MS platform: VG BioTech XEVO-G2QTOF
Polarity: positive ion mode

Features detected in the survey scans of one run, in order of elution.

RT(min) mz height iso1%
1.65 186.958 3.6e2 -
1.65 110.007 2.2e2 -
1.66 211.063 2.8e2 -
1.66 232.156 2.7e2 -
1.66 106.992 1.8e2 -
1.66 159.969 1.7e2 -
1.69 128.951 4.4e2 -
1.69 130.121 2.4e2 -
1.69 200.167 2.3e2 -
1.69 151.032 1.4e2 -
1.70 130.007 3.1e2 -
1.70 232.153 3.1e2 -
1.70 130.052 1.4e2 -
1.71 128.948 2.8e2 -
1.72 181.044 1.7e2 -
1.72 116.071 1.7e2 -
1.72 158.112 1.6e2 -
1.72 128.104 1.3e2 -
1.73 202.949 3.0e2 -
1.73 319.072 1.5e2 -
1.73 399.065 1.3e2 -
1.73 277.067 2.6e2 -
1.73 321.208 1.4e2 -
1.74 319.212 6.3e2 -
1.74 158.000 4.9e2 -
1.74 204.085 1.7e2 -
1.74 102.012 1.7e2 -
1.74 183.082 1.4e2 -
1.75 158.003 5.9e2 -
1.75 202.140 3.6e2 -
1.75 292.022 3.4e2 -
1.75 127.039 3.3e2 -
1.75 101.023 2.4e2 -
1.75 333.127 1.8e2 -
1.75 102.014 1.6e2 -
1.77 85.028 3.6e2 -
1.77 228.119 2.9e2 -
1.77 202.144 2.6e2 -
1.77 278.123 2.4e2 -
1.77 136.075 2.3e2 -
1.77 167.076 1.8e2 -
1.77 163.058 1.5e2 -
1.78 175.086 7.7e2 -
1.78 522.218 4.8e2 -
1.78 165.053 3.6e2 -
1.78 418.202 3.6e2 -
1.78 230.158 3.2e2 -
1.78 156.063 2.6e2 -
1.79 418.208 7.1e2 -
1.79 170.044 6.3e2 -
1.79 498.195 6.1e2 -
1.79 176.091 5.9e2 -
1.79 328.127 5.2e2 -
1.79 158.007 3.2e2 -
1.79 188.054 2.4e2 -
1.79 226.069 2.1e2 -
1.83 388.195 6.7e2 -
1.83 93.070 6.4e2 -
1.83 273.179 4.9e2 -
1.83 146.163 3.8e2 -
1.83 632.264 3.7e2 -
1.83 142.051 2.7e2 -
1.83 448.220 2.4e2 -
1.83 206.012 2.2e2 -
1.83 244.082 1.5e2 -
1.84 416.193 6.4e2 -
1.84 130.086 2.7e2 -
1.84 170.079 2.4e2 -
1.84 168.066 2.3e2 -
1.86 146.057 2.6e2 -
1.86 116.070 2.5e2 -
1.87 153.053 3.6e2 -
1.87 268.101 3.5e2 -
1.87 206.104 3.2e2 -
1.87 136.061 1.6e2 -
1.87 260.108 1.6e2 -
1.87 202.073 1.5e2 -
1.87 396.021 1.4e2 -
1.89 237.086 8.1e2 -
1.89 86.095 6.3e2 -
1.89 278.127 2.3e2 -
1.89 324.169 1.6e2 -
1.89 206.099 1.3e2 -
1.90 188.129 4.3e2 -
1.90 186.077 2.5e2 -
1.90 182.986 1.9e2 -
1.90 152.047 1.3e2 -
1.92 230.162 2.7e2 -
1.92 284.100 2.6e2 -
1.92 276.107 2.5e2 -
1.92 179.084 1.9e2 -
1.92 257.159 1.7e2 -
1.93 152.058 4.0e2 -
1.93 143.034 3.5e2 -
1.93 346.120 2.3e2 -
1.93 192.102 1.7e2 -
1.96 128.950 3.0e2 -
1.96 130.009 2.6e2 -
1.96 202.998 1.4e2 -
1.97 184.062 5.0e2 -
1.97 291.087 4.1e2 -
1.97 216.087 3.7e2 -
1.97 130.964 3.4e2 -
1.97 151.036 2.1e2 -
1.97 129.053 1.9e2 -
1.97 186.958 1.9e2 -
1.97 166.052 1.6e2 -
1.97 242.157 1.6e2 -
1.97 161.080 1.6e2 -
1.98 259.076 5.1e2 -
1.98 184.059 3.8e2 -
1.98 165.056 3.7e2 -
1.98 422.113 2.8e2 -
1.98 181.096 2.3e2 -
1.98 415.090 1.8e2 -
1.99 165.052 4.0e2 -
1.99 313.089 3.0e2 -
1.99 205.072 2.2e2 -
1.99 171.996 1.6e2 -
2.01 302.093 4.8e2 -
2.01 337.092 2.1e2 -
2.01 258.173 2.0e2 -
2.01 111.043 1.3e2 -
2.02 150.055 4.3e2 -
2.02 137.058 3.8e2 -
2.02 490.231 3.0e2 -
2.02 353.081 2.3e2 -
2.02 356.100 1.8e2 -
2.02 313.084 1.6e2 -
2.04 182.081 2.3e2 -
2.04 95.049 2.1e2 -
2.04 540.214 1.7e2 -
2.05 384.147 7.4e2 -
2.05 423.141 6.0e2 -
2.05 145.049 5.7e2 -
2.05 127.038 4.6e2 -
2.05 353.133 4.2e2 -
2.05 85.028 3.6e2 -
2.05 462.235 3.4e2 -
2.05 119.049 3.4e2 -
2.05 131.069 1.9e2 -
2.05 305.065 1.8e2 -
2.05 101.023 1.8e2 -
2.09 343.137 6.1e2 -
2.09 318.039 3.6e2 -
2.09 233.982 3.4e2 -
2.09 163.058 3.1e2 -
2.09 225.082 2.8e2 -
2.09 97.029 2.4e2 -
2.09 182.047 1.9e2 -
2.09 119.034 1.4e2 -
2.10 181.087 4.0e2 -
2.10 195.112 2.6e2 -
2.10 143.070 1.9e2 -
2.10 415.198 1.6e2 -
2.11 200.092 4.0e2 -
2.11 195.071 2.5e2 -
2.11 184.131 2.1e2 -
2.11 113.963 2.1e2 -
2.11 298.114 1.5e2 -
2.12 180.103 3.3e2 -
2.12 383.139 2.7e2 -
2.12 365.148 1.5e2 -
2.12 182.119 1.5e2 -
2.13 138.091 8.1e2 -
2.13 349.092 2.4e2 -
2.13 113.059 2.2e2 -
2.13 131.072 2.0e2 -
2.13 310.187 1.9e2 -
2.13 209.045 1.8e2 -
2.13 140.069 1.7e2 -
2.14 532.216 7.4e2 -
2.14 150.073 5.7e2 -
2.14 281.113 3.2e2 -
2.14 186.955 2.8e2 -
2.14 302.156 1.6e2 -
2.15 190.107 5.9e2 -
2.15 254.138 2.4e2 -
2.15 195.063 2.1e2 -
2.15 154.988 1.7e2 -
2.15 127.570 1.7e2 -
2.15 400.136 1.4e2 -
2.15 325.139 1.4e2 -
2.16 144.101 6.0e2 -
2.16 192.099 2.8e2 -
2.16 110.019 2.0e2 -
2.16 177.053 1.8e2 -
2.17 131.068 2.9e2 -
2.17 169.975 2.6e2 -
2.17 179.069 2.2e2 -
2.17 152.071 2.0e2 -
2.17 147.062 1.9e2 -
2.17 130.008 1.3e2 -
2.17 139.039 4.1e2 -
2.17 121.086 3.3e2 -
2.17 331.079 3.1e2 -
2.17 147.064 2.9e2 -
2.17 182.984 2.5e2 -
2.17 533.208 2.5e2 -
2.17 254.105 2.3e2 -
